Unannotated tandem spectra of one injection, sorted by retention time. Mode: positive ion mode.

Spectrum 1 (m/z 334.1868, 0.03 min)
97.0646:34 99.1238:21 101.0561:29 109.1459:12 111.0560:16 115.1400:17 123.1575:10 149.0905:20 157.1864:14 169.1525:20 171.1657:23 204.1426:10 215.1523:10 271.2629:11 274.2945:12 299.1851:22 316.2772:33 317.1706:100

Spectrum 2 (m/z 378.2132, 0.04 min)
95.1049:17 97.0773:26 99.0162:58 101.1131:23 113.0889:24 115.1425:32 123.0298:22 137.0092:10 141.0899:20 155.1626:11 157.1145:47 159.0553:14 248.1909:24 315.1322:20 318.1577:18 343.2396:33 360.1746:73 361.1282:100

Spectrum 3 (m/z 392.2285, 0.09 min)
97.0080:14 99.0858:20 101.1255:8 111.1155:11 113.0505:24 115.0773:9 123.0252:9 127.1590:9 141.0363:9 149.0322:10 157.0336:26 171.1410:8 279.1544:8 280.2113:10 329.2632:19 357.1384:36 374.1127:50 375.1582:100

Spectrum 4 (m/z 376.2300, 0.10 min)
97.0208:12 99.0345:36 109.0845:5 111.0946:6 113.0487:10 115.0679:6 141.1189:5 155.1555:5 157.0299:52 169.0381:8 215.0625:5 246.1756:8 299.1607:8 313.1859:7 331.1946:9 341.2161:38 358.0352:16 359.1510:100

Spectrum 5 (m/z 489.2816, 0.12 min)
255.0477:14 357.2518:17 359.2055:29 369.2251:25 391.0987:16 401.2933:27 415.3494:16 425.2039:20 426.3170:14 429.2888:17 443.2888:20 444.2723:25 445.2791:14 453.3286:15 454.3122:36 471.3174:100 472.3193:86 480.8444:89

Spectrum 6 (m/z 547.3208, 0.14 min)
359.3391:14 417.2609:44 427.2965:32 449.1418:32 459.3297:22 470.3353:16 471.3291:12 483.4175:14 487.2403:26 489.3005:17 501.3676:14 503.2799:16 511.3265:15 512.2489:52 528.6657:40 529.3821:100 530.3174:73 547.3251:70

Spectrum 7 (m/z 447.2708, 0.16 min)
97.0923:10 109.0165:11 113.0461:11 115.0132:14 123.1150:14 141.0289:12 157.0788:12 169.1278:23 187.0738:7 204.1536:9 229.1854:8 318.1679:30 371.2597:13 385.2343:13 403.2026:13 413.0735:38 429.6571:13 431.2030:100

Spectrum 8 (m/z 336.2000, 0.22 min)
113.1190:11 115.1104:15 123.0839:14 201.2240:8 209.0464:8 215.1947:8 222.2591:11 262.1871:8 274.0982:9 276.1887:11 278.2878:9 285.2770:9 290.1870:20 292.2079:8 300.1552:18 301.2391:13 318.1593:100 319.1537:61

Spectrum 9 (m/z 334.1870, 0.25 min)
97.1217:31 99.0718:16 101.0839:37 109.0561:10 111.0959:9 113.1414:22 115.0560:19 123.0427:11 127.1536:8 149.0208:15 157.0965:22 167.1301:10 169.0145:17 171.1567:22 274.1435:9 299.2251:16 316.2346:36 317.1274:100

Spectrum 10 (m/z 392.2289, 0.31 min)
97.0771:22 99.0567:39 101.0444:10 111.0112:14 113.0499:33 115.0954:12 123.1294:12 127.1341:13 141.1154:11 149.0295:13 157.0526:31 171.0706:14 262.1535:12 329.1877:18 347.2296:14 357.2459:43 374.2816:46 375.1992:100

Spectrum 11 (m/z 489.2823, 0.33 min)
123.0962:15 267.1309:9 359.1154:21 369.2347:16 391.1919:13 401.3727:18 412.3172:12 413.2793:12 426.2894:17 429.2005:22 431.2789:13 443.2935:13 444.3303:16 453.3192:17 454.2258:26 471.1850:98 472.2664:100 480.8773:90

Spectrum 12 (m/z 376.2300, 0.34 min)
97.0579:9 99.0406:36 111.0911:6 113.1272:9 123.0611:7 125.0232:6 141.1425:5 157.0881:51 169.1291:10 183.1397:5 215.1167:5 246.2420:9 299.3139:6 313.1879:8 331.1457:14 341.1272:43 358.3555:22 359.1759:100

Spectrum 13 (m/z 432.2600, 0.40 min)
97.0806:4 99.1142:5 111.0635:4 113.0992:5 115.1181:2 123.1461:4 127.0575:4 153.1275:3 157.0869:5 167.0996:3 169.1415:4 312.3241:3 355.2726:4 369.1341:8 381.2476:4 387.2224:7 397.1784:17 415.2601:100

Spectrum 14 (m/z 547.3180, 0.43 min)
303.0088:14 357.2290:11 417.1861:45 427.2175:20 433.2544:14 448.9741:28 459.3205:16 470.3910:12 471.2529:13 473.1686:16 487.1408:33 489.3497:24 501.3006:12 511.6016:17 512.2981:38 528.5355:30 529.3588:100 530.2853:49

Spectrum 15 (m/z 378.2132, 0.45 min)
95.0558:15 97.0079:42 99.0013:61 101.1290:30 111.1463:28 113.1094:35 115.0414:42 123.0171:19 137.1708:14 141.0390:40 157.0410:57 169.1985:13 248.2342:29 315.1211:14 318.2224:13 343.1858:23 360.2379:73 361.1638:100

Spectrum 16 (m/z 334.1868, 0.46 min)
97.0609:28 99.0108:15 101.0498:24 109.0455:14 111.0736:10 113.0849:18 115.0124:17 131.0701:11 149.1324:13 157.1049:11 167.0777:12 169.0591:15 171.1540:29 215.0505:10 271.0960:11 299.2459:14 316.2716:34 317.2179:100

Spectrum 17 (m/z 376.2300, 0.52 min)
97.0525:11 99.0754:34 101.0653:5 111.0733:8 113.0261:9 115.0555:6 123.1366:4 141.0792:5 155.0902:5 157.0574:53 169.1485:9 246.1622:5 299.0991:10 313.2367:12 316.2320:6 331.1092:12 341.1659:42 359.1499:100

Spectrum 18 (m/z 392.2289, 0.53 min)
97.0519:17 99.0659:31 101.1350:10 111.1323:12 113.0329:19 115.0526:16 123.0787:11 141.1437:11 149.0782:15 157.0050:34 262.2549:14 280.2197:11 329.2100:15 332.1960:10 347.1334:9 357.2093:46 374.2339:64 375.1770:100

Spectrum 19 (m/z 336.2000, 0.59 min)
97.0530:26 99.1255:15 115.0937:13 123.1400:12 131.0626:17 139.1262:10 141.0943:8 222.0455:15 237.1717:8 248.2252:12 269.1958:9 276.1505:9 290.1619:9 291.1828:12 300.3037:19 301.2583:22 318.1558:100 319.1380:72

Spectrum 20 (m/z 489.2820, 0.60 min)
283.1574:8 285.2207:8 341.1275:11 359.2857:17 369.2141:19 391.1859:13 401.3076:24 412.2285:19 413.3758:9 427.3543:9 429.0897:26 431.2446:19 443.2368:22 453.4450:8 454.2857:27 471.3053:100 472.2671:83 480.9119:38

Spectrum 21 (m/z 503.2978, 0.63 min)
264.0802:31 286.1814:11 313.1423:16 373.1401:16 383.1648:15 405.1776:14 415.3148:11 439.3455:12 441.2970:10 443.2072:16 445.2867:21 457.3092:18 458.4562:12 459.3738:13 467.3088:21 468.3677:26 485.2402:100 486.2804:88

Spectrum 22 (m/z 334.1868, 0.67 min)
97.0368:42 99.1329:20 101.0304:25 109.1049:20 111.1168:13 113.0399:26 115.1288:18 123.0677:12 149.0556:17 157.1435:18 167.0410:16 169.0175:33 171.1359:30 215.2080:17 257.1960:14 299.1484:15 316.2424:40 317.1126:100

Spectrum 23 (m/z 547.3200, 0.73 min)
341.1836:15 345.2661:12 357.3222:13 417.3513:52 427.3743:19 433.2300:18 449.0147:28 459.3583:27 485.3325:15 487.3669:41 489.3511:32 501.3244:23 503.3572:12 511.3305:12 512.2145:40 528.6993:59 529.4374:100 530.3557:86

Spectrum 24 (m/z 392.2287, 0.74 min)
99.0989:26 109.1437:7 111.1396:14 113.0468:29 115.0782:11 123.1059:13 127.0712:8 141.0862:9 149.0963:10 157.0266:25 169.0717:7 280.1768:11 329.2191:22 341.2238:11 347.1927:9 357.2625:35 374.3043:51 375.1940:100

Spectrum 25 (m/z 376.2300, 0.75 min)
97.0873:13 99.0492:35 111.0965:5 113.1221:9 115.0568:6 125.0484:5 141.1124:6 157.0177:53 169.1084:7 171.0135:5 246.1915:7 299.0274:9 301.1189:5 313.1916:12 316.2566:5 331.2099:8 341.1738:41 359.1885:100

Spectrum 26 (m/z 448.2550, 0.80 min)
97.0587:14 99.0466:14 113.0988:10 115.0658:14 123.0736:18 125.0878:10 141.0639:12 157.0220:19 169.1528:27 204.0802:13 318.2620:33 371.2697:15 381.2691:9 385.2219:20 403.3034:15 413.3086:30 430.3587:28 431.1761:100

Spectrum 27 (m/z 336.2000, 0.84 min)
97.1126:8 101.0767:11 111.0676:7 113.0748:7 115.0544:16 123.0637:12 131.1483:7 139.0823:8 189.1185:7 248.1362:7 261.1764:7 276.1743:15 278.2043:9 285.1097:11 290.2632:14 300.3316:9 318.2112:100 319.0667:59

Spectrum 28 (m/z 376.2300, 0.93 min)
97.0509:11 99.0487:30 111.0793:5 113.0053:9 115.0955:5 123.1397:5 141.1025:5 157.0739:43 169.0465:12 171.1752:4 215.0958:5 246.2919:4 299.2483:6 313.1126:9 331.2887:6 341.1964:32 358.3459:16 359.1458:100

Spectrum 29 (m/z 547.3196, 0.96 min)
245.1985:11 285.1896:11 299.2002:11 345.2487:14 361.2975:13 417.3111:45 427.2863:15 449.0527:26 473.3484:15 487.2565:26 489.2588:14 503.2991:14 511.4594:12 512.2992:36 528.4340:38 529.3330:100 530.2827:86 538.6508:17

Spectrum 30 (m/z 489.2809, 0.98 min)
169.1824:9 255.1315:11 359.3143:10 391.1576:15 401.3886:19 415.3278:15 426.3053:11 429.0761:26 431.2228:15 443.2990:15 444.3437:14 445.3707:11 453.4688:12 454.3493:20 470.3163:13 471.2946:93 472.2844:100 480.8744:59

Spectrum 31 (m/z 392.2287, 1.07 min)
97.1239:15 99.0269:31 101.0898:8 109.0922:11 111.0585:14 113.1075:25 115.0324:14 123.0074:12 149.0076:12 157.0258:31 171.0328:12 315.0639:11 329.1569:13 332.2352:10 357.1814:33 373.4344:13 374.2727:35 375.1271:100

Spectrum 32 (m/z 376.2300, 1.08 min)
97.0613:11 99.0289:31 109.0396:5 111.1028:5 113.0689:8 115.1082:7 123.1408:6 141.0923:5 157.0436:45 169.0961:10 246.1720:6 299.2025:9 313.1765:6 316.2621:5 331.2071:9 341.1446:40 358.3311:15 359.1839:100

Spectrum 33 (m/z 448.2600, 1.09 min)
97.0315:13 99.1301:21 109.0503:13 113.0141:14 115.0748:22 123.0417:14 125.1403:10 141.1340:9 157.0038:16 169.0684:25 318.2292:31 371.1921:23 385.1609:17 403.2363:15 413.2935:39 429.4160:11 430.4162:31 431.2272:100

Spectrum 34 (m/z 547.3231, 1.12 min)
245.1112:12 319.2260:12 343.1938:13 357.1451:12 387.2269:12 417.2309:59 433.2608:14 449.0372:24 459.4007:25 484.2926:14 487.2412:39 489.2140:31 501.4446:12 502.7081:18 512.2074:29 528.6590:45 529.3326:100 530.2960:84

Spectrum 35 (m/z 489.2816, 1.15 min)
123.1135:10 269.1968:10 283.0271:13 357.3009:10 359.2624:18 389.4445:11 391.1660:14 401.2693:22 412.2025:14 426.2600:12 429.2507:21 431.3569:18 443.3705:12 445.2600:10 454.3572:39 471.2324:100 472.2953:88 480.8274:95

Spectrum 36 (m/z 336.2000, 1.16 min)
97.0560:22 99.1174:12 101.0979:9 113.0671:9 115.1105:19 123.1031:16 137.1119:7 159.1577:10 236.1837:8 248.1858:18 278.2812:10 290.1613:17 291.1817:9 292.3190:10 301.1592:21 305.3584:7 318.2100:100 319.1849:76

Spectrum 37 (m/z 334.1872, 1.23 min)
97.1217:26 99.0266:25 109.1053:16 113.1090:13 115.0811:22 123.1339:12 141.1114:11 149.0977:17 157.1046:13 167.1871:9 169.2001:27 171.1671:23 215.1994:12 274.2691:10 289.1640:11 298.9071:34 316.3101:50 317.2541:100

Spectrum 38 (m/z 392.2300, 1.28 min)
97.1054:15 99.0106:21 101.1232:11 111.0902:13 112.9873:19 115.0795:17 123.1237:13 125.1019:10 131.0701:8 149.1038:10 157.1277:23 329.2874:12 332.1888:8 341.3278:11 347.1811:9 357.2557:38 374.3316:50 375.1514:100

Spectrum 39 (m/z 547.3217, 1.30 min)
341.1826:10 359.3267:9 373.2721:12 377.3362:11 417.1966:43 427.2937:12 447.3042:11 449.2009:20 459.3015:15 485.3369:11 486.5704:12 487.3592:22 489.2300:18 511.4523:12 512.2739:36 528.6062:36 529.3938:100 530.3629:55

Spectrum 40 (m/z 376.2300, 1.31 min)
97.0523:14 99.0403:43 113.0477:10 123.1339:8 125.0974:5 139.1611:5 140.9994:6 155.0818:5 157.0299:54 169.1217:10 246.1953:7 299.2249:8 300.9952:6 313.2177:9 331.1014:12 341.1633:41 358.4005:24 359.1550:100

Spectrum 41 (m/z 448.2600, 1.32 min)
99.0566:17 109.1375:14 111.1509:9 113.0837:13 115.1259:16 123.0197:15 141.1468:14 157.1461:19 169.1169:25 204.1619:8 318.2440:42 371.2479:15 385.2950:17 395.2657:8 403.3106:13 413.1715:38 430.4002:29 431.2378:100

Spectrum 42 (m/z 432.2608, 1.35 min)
113.0822:6 227.8674:7 303.3152:7 313.2637:6 319.2148:7 329.1944:8 335.2727:6 345.2243:11 373.2964:13 387.2865:12 388.2485:9 389.1970:6 391.3260:6 397.2813:12 398.3318:14 414.6501:8 415.3539:64 416.2666:100

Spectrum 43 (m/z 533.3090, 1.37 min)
123.0373:11 299.2111:9 360.2852:11 403.3358:32 433.3183:11 435.0421:18 445.3214:18 456.4437:10 457.4310:9 459.3741:12 473.3254:39 475.1579:23 487.3804:10 489.3252:10 498.3413:31 515.2877:100 516.3807:71 524.8175:84

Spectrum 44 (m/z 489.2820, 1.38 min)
255.0941:10 269.2229:11 283.2090:11 287.0607:10 303.0939:12 359.2380:25 369.1381:20 391.0493:24 401.2646:18 429.1465:31 431.2512:10 445.1404:14 453.2357:14 454.3154:23 470.5628:18 471.3978:99 472.3162:100 480.7750:59

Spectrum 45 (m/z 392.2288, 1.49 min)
97.0771:20 113.0399:30 115.0718:16 123.1112:15 141.1154:10 149.0136:13 157.0309:25 169.1214:9 262.1255:12 329.2581:20 341.4071:8 346.3184:8 347.2867:10 356.3444:8 357.2323:46 373.3321:11 374.3195:62 375.2068:100

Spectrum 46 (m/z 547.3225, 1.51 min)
123.1256:10 233.2597:8 415.3655:10 417.2914:38 445.0243:8 449.1978:22 459.3134:15 470.2403:10 484.2605:7 487.1325:32 489.2560:22 501.3015:12 503.4021:18 511.3595:13 512.2976:29 529.1376:100 530.2777:67 547.3275:66

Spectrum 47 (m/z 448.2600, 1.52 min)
99.1169:10 109.0380:12 111.1504:9 113.1541:11 115.0999:15 123.0780:13 125.1191:9 157.0619:9 169.0748:26 301.1675:9 318.2265:33 371.2992:13 385.2783:13 403.1851:14 413.1383:33 429.3797:9 430.4053:25 431.2371:100

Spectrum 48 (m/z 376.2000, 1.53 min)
97.0715:13 99.0470:39 109.0138:5 111.0176:7 113.0634:12 141.1407:8 157.0761:53 169.1486:7 171.1663:6 181.2186:6 246.2131:7 299.2126:9 313.1975:9 316.2976:6 331.0536:8 341.1584:47 358.3366:19 359.1969:100

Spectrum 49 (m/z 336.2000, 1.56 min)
99.0932:9 101.1211:7 131.0931:10 157.0962:6 169.1542:6 204.2548:7 248.2842:14 269.2328:11 273.2530:7 274.1835:6 276.2098:18 277.3271:6 278.2421:11 292.1964:6 294.1926:8 301.3172:17 318.2405:100 319.2468:67

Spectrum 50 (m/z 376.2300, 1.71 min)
97.0461:15 99.0430:32 111.1347:7 113.0203:9 115.1190:7 123.1190:7 141.0580:7 157.0811:52 169.0939:7 171.0734:5 215.0988:6 246.1986:9 299.1806:6 301.1113:7 313.2555:7 331.2076:8 341.1906:49 359.1892:100

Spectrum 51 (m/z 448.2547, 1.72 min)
97.0829:21 99.1310:16 111.1297:8 113.0403:15 115.1560:14 123.1429:16 141.1000:8 157.0934:17 169.0504:27 187.0694:9 204.2048:10 318.2908:35 371.2652:16 385.0858:13 403.3300:14 413.2415:36 430.4628:31 431.2520:100

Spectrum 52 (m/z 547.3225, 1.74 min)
123.0934:12 245.1328:12 359.2655:11 417.2633:45 427.0315:25 449.1790:24 459.2290:27 471.3082:16 485.3454:11 487.2152:48 489.3596:23 503.3214:20 511.2804:24 512.2380:35 515.2978:15 528.6613:49 529.3355:100 530.2509:96

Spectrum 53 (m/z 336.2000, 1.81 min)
97.0647:100 111.0455:40 111.0800:54 115.0764:46 123.0807:61 131.0702:53 137.0972:41 138.0921:53 192.9429:40 204.1377:47 222.1506:49 250.7559:41 313.7702:41 318.1353:50 318.1815:56 318.2104:89 318.2418:60 319.0043:46

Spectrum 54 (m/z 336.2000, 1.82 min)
99.1362:10 101.0985:12 115.1578:11 123.0856:7 131.0679:8 141.0356:7 157.1868:12 179.1241:7 222.2633:6 248.2408:6 276.1181:21 278.2182:13 290.2005:6 294.3073:8 300.2154:9 301.1793:10 318.2573:100 319.2548:47

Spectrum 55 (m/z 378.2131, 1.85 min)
99.0800:56 101.1015:25 109.0987:15 111.1292:21 113.0594:27 115.1094:45 123.0984:29 139.0502:14 141.1348:29 157.0969:59 231.2513:13 248.1325:20 315.2429:19 318.1772:21 327.0190:12 343.2870:30 360.1680:82 361.2717:100

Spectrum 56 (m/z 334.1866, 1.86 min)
97.0243:31 99.0534:22 101.1004:36 109.0818:10 111.0821:9 113.0350:19 115.1082:25 123.1209:10 149.0733:17 157.1176:17 167.1059:20 169.0562:20 171.0757:28 204.1559:9 215.0899:11 299.2200:10 316.3153:39 317.1574:100

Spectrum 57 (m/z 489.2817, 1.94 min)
255.1490:9 269.1750:9 319.1993:6 345.1681:7 358.9694:12 369.3045:10 391.0598:15 412.2104:9 415.3675:8 429.2497:24 431.2792:13 443.3251:10 445.2525:10 453.2950:12 454.3162:12 471.1924:100 472.2967:69 480.8898:72

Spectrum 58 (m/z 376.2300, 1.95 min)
97.1307:12 99.0226:35 111.1274:6 113.0526:10 115.0518:5 123.0724:7 141.1092:8 157.0586:53 169.1134:7 185.1716:5 246.2359:6 299.0945:6 313.2119:7 316.2292:8 331.3381:7 341.1951:44 358.3581:20 359.1860:100

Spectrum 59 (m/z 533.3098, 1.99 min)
343.2142:14 345.3011:13 403.3452:30 413.2702:9 432.9973:27 435.0411:24 445.2610:17 459.3075:12 473.2319:42 475.1042:26 488.2617:10 489.3268:18 497.3340:16 498.3781:28 514.5405:13 515.3421:100 516.2598:71 524.7853:62

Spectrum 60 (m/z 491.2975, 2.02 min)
113.0325:16 115.1304:11 123.1266:19 141.0890:11 157.1212:18 171.1052:10 215.2180:9 248.3141:9 362.3119:38 404.3046:9 415.2791:12 429.3019:13 432.2805:30 457.3718:41 473.4301:18 474.4152:100 475.2522:91 491.2970:97

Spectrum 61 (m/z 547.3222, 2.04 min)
123.0771:15 250.9420:13 285.0567:12 416.2776:13 417.2341:72 427.2155:14 443.2376:22 449.1197:25 459.2796:18 487.2968:43 489.2401:27 503.2452:25 511.2375:26 512.3028:46 528.7353:84 529.5282:100 530.4191:63 538.7932:15

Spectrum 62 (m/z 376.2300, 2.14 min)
97.0534:13 111.1227:7 113.0743:9 115.1123:6 123.0991:7 125.1549:5 141.1354:5 157.0593:54 169.1548:7 246.1791:6 288.1658:5 299.1834:9 313.2524:9 316.2733:6 331.0545:30 341.1960:44 358.3450:18 359.1545:100

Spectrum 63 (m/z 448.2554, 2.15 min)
97.1178:10 98.9969:16 109.0338:15 113.0363:16 115.0206:16 123.0438:13 141.0694:11 157.0751:15 169.0779:28 204.1765:11 318.1903:38 371.2450:15 385.2294:16 403.2861:13 413.2843:40 429.4114:12 430.4017:34 431.2077:100

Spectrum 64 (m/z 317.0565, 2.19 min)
125.1633:3 163.2141:4 171.2137:6 175.1940:4 179.0467:4 211.2252:3 213.1348:3 239.2400:3 257.0624:16 259.1370:5 271.1512:99 272.1023:6 273.0356:3 281.2190:9 289.0810:57 289.9655:4 299.1342:100 300.1631:43

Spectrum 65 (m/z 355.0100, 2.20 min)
123.0416:1 143.0820:2 201.0867:1 209.0795:1 229.0831:1 239.0014:1 247.0933:12 251.0011:2 265.0167:3 267.1218:1 293.0121:2 294.9913:17 309.0068:16 311.0233:2 337.0025:1 355.0125:100

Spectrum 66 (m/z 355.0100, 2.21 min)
122.9793:8 183.1534:6 199.1033:7 209.1736:5 223.1713:7 251.1801:8 255.1029:13 267.1902:13 281.2411:8 291.2349:6 293.1003:10 295.1342:28 297.2495:9 299.0929:6 309.1975:53 311.1365:8 319.1271:10 337.1466:100

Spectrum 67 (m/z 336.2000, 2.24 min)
97.0645:14 99.0693:11 101.0628:9 115.1111:12 122.9989:15 138.1252:9 181.2147:10 248.1625:6 262.2336:9 273.0946:7 276.1732:17 278.2010:8 285.2897:7 290.2094:9 300.2161:11 301.2362:12 318.1854:100 319.1718:60

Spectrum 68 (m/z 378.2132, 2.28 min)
97.1342:16 101.1382:14 111.1440:9 113.1153:16 115.0093:18 137.1215:11 139.0951:9 141.1355:16 157.1639:48 248.2001:13 315.2487:28 332.3899:9 333.2348:16 343.1461:27 359.4302:12 360.2992:59 361.1566:100 369.7173:11

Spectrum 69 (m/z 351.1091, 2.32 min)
98.0314:25 123.0805:100 171.1210:58 225.2661:33 227.0942:35 237.1113:58 315.2316:38 321.2879:35 333.2084:28 333.2447:48

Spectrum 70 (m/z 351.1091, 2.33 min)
123.1224:12 171.1538:7 218.1363:6 219.2468:4 247.0974:6 263.2012:6 277.1540:6 279.2038:4 287.2134:5 289.3262:14 291.1549:14 293.1915:13 305.3061:14 307.2992:7 309.3024:10 315.2641:10 333.1708:100 334.1629:7

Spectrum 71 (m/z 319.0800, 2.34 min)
97.0900:9 99.1012:13 109.0504:8 123.1425:9 157.1361:14 169.1557:10 189.1371:7 243.1612:6 259.2130:10 261.1938:10 273.1653:8 274.1293:7 275.2106:8 277.1696:10 283.2292:9 300.2336:15 301.1724:100 302.1022:86

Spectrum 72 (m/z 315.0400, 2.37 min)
181.2057:3 187.2075:4 199.1259:4 209.2487:2 219.1409:4 255.2197:8 257.1366:2 269.2146:13 270.2459:2 273.1801:4 279.2322:7 282.9659:100 283.9673:2 287.1160:14 296.2074:6 297.1713:59 298.1942:14 300.1887:4

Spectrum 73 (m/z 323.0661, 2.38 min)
123.0669:1 165.1180:1 167.1336:1 179.1887:1 195.1527:1 196.1349:1 197.0745:24 227.0750:28 245.0623:100 263.1463:3 265.1528:3 272.9936:17 277.2014:3 281.2378:1 287.1834:2 291.0383:74 305.1069:48 305.8247:1

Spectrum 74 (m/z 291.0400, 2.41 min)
126.9841:6 163.0621:1 164.9994:12 169.0964:2 195.1559:1 212.9914:76 227.0772:3 231.1980:1 233.1054:1 245.2596:1 249.1624:1 258.9863:100 273.0597:27 274.1264:7

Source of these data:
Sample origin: Homo sapiens
Mass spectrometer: LTQ Velos ETD
Preparation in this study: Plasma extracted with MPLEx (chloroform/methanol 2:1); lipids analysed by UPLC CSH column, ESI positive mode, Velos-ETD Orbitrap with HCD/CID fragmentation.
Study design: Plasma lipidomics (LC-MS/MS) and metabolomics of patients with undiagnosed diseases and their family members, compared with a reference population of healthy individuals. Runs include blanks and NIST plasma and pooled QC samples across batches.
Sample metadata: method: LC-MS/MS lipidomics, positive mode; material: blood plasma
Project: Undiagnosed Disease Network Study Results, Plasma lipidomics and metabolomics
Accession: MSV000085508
